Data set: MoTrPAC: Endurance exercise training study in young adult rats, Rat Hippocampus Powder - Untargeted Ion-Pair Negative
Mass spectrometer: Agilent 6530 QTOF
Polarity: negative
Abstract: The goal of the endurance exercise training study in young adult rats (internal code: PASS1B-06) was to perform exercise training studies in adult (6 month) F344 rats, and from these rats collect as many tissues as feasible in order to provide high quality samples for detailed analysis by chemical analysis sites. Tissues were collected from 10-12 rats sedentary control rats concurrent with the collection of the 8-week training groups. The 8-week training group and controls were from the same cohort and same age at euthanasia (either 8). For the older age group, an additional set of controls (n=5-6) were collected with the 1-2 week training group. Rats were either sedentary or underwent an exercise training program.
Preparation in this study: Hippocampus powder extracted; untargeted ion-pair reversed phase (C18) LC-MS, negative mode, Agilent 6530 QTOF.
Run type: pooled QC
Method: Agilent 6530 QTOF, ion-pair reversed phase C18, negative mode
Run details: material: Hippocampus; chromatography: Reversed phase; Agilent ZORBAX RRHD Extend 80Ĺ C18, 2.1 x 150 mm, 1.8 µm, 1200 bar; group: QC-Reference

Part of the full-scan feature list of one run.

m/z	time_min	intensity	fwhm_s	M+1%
964.016	8.53	1.3e3	9	-
514.041	8.53	1.0e3	7	-
450.040	8.55	4.7e3	9	27
1055.199	8.55	4.5e3	5	36
1100.117	8.55	3.2e3	6	42
791.085	8.55	3.2e3	6	39
361.074	8.55	3.2e3	6	-
813.070	8.55	2.8e3	8	40
587.148	8.55	2.7e3	5	33
819.085	8.55	2.3e3	8	35
461.996	8.55	2.0e3	8	-
816.043	8.55	2.0e3	8	47
707.134	8.55	1.9e3	7	-
507.019	8.55	1.7e3	8	-
1081.145	8.55	1.3e3	4	63
499.989	8.55	1.2e3	6	-
749.039	8.55	1.1e3	6	-
835.055	8.55	1.1e3	11	-
942.111	8.55	1.1e3	4	-
773.051	8.55	1.1e3	7	-
544.001	8.55	1.0e3	6	-
409.051	8.56	4.8e3	8	22
1077.181	8.56	3.6e3	6	-
368.038	8.56	3.3e3	8	-
444.025	8.56	3.1e3	7	-
1106.127	8.56	3.1e3	7	28
1099.163	8.56	2.5e3	6	-
1073.154	8.56	2.3e3	5	83
608.029	8.56	2.2e3	9	-
1185.088	8.56	2.1e3	8	50
822.060	8.56	2.1e3	9	-
797.102	8.56	2.0e3	8	29
815.026	8.56	1.9e3	5	-
614.047	8.56	1.9e3	10	37
1096.102	8.56	1.7e3	6	-
1118.085	8.56	1.5e3	6	62
1162.085	8.56	1.3e3	5	-
1084.648	8.56	1.3e3	5	-
899.624	8.56	1.3e3	6	-
1184.067	8.56	1.3e3	5	-
793.044	8.56	1.2e3	4	-
546.972	8.56	1.2e3	8	-
303.082	8.56	1.1e3	8	-
78.960	8.56	1.1e3	8	-
1054.199	8.56	1.0e3	6	-
485.972	8.56	1.0e3	7	-
885.056	8.58	4.8e3	8	33
504.044	8.58	3.7e3	8	19
526.028	8.58	3.6e3	10	15
794.061	8.58	3.6e3	7	23
1163.105	8.58	3.3e3	6	42
535.019	8.58	3.1e3	11	17
970.033	8.58	2.5e3	8	-
730.119	8.58	2.4e3	7	-
453.015	8.58	2.3e3	8	-
611.005	8.58	1.9e3	8	-
537.992	8.58	1.8e3	9	37
586.048	8.58	1.7e3	9	-
617.022	8.58	1.7e3	10	-
1062.665	8.58	1.6e3	5	-
1122.094	8.58	1.3e3	7	-
529.002	8.58	1.3e3	13	-
509.994	8.58	1.3e3	8	-
1096.288	8.58	1.3e3	10	-
690.032	8.58	1.2e3	13	-
926.332	8.58	1.2e3	8	-
815.088	8.58	1.1e3	7	-
1011.310	8.61	3.0e3	11	40
879.039	8.61	1.7e3	10	-
1055.006	8.61	1.5e3	6	-
685.966	8.65	1.1e3	22	-
422.997	8.66	1.4e3	20	-
984.996	8.66	1.0e3	27	-
59.014	8.68	1.6e3	12	-
425.972	8.70	1.3e3	13	-
545.012	8.73	1.1e3	24	-
161.913	8.75	1.1e3	24	-
505.001	8.78	1.3e3	21	-
755.203	8.85	2.5e3	6	52
141.017	8.85	1.2e3	9	-
777.184	8.86	1.1e3	5	-
143.991	8.90	1.3e3	9	-
409.041	8.95	1.1e3	10	-
328.044	9.00	1.4e3	4	-
932.023	9.01	1.2e3	12	-
762.068	9.03	2.5e3	12	-
734.067	9.03	2.3e3	10	-
756.052	9.03	2.3e3	11	-
841.028	9.03	1.2e3	11	-
848.045	9.03	1.1e3	6	-
677.091	9.05	3.7e3	10	33
740.086	9.05	3.3e3	11	-
980.188	9.05	3.3e3	10	53
940.202	9.05	1.8e3	6	38
802.311	9.05	1.2e3	9	-
852.090	9.05	1.1e3	7	-
958.207	9.06	4.3e3	8	48
844.359	9.06	2.8e3	10	65
961.192	9.06	1.7e3	6	85
733.049	9.06	1.6e3	8	-
